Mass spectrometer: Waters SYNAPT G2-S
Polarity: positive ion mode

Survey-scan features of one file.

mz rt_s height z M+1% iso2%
488.507 916 3.2e2 - - -
502.499 916 2.7e2 - - -
332.303 916 2.6e2 - - -
639.277 916 2.0e2 - - -
333.037 916 1.9e2 - - -
327.377 916 1.7e2 - - -
367.412 916 1.7e2 - - -
838.231 917 2.6e2 - - -
418.247 917 2.1e2 - - -
800.232 917 1.9e2 - - -
659.979 917 1.8e2 - - -
681.489 917 1.7e2 - - -
539.159 918 4.5e2 - - -
542.563 918 3.4e2 - - -
570.453 918 2.3e2 - - -
638.303 918 2.2e2 - - -
708.126 918 1.9e2 - - -
308.185 918 1.9e2 - - -
217.104 919 3.2e2 - - -
333.000 919 2.3e2 - - -
209.200 919 2.2e2 - - -
154.086 919 2.2e2 - - -
408.362 921 3.0e2 - - -
418.241 921 3.0e2 - - -
332.934 921 2.8e2 - - -
803.244 921 2.2e2 - - -
149.023 921 1.9e2 - - -
375.096 922 3.4e2 - - -
526.427 922 2.1e2 - - -
530.532 923 4.2e2 - - -
332.355 923 2.7e2 - - -
209.164 923 2.2e2 - - -
417.026 923 1.8e2 - - -
389.392 924 3.0e2 - - -
332.300 924 2.8e2 - - -
708.133 924 2.4e2 - - -
363.376 924 2.0e2 - - -
187.126 924 1.9e2 - - -
346.310 924 1.8e2 - - -
389.094 924 1.8e2 - - -
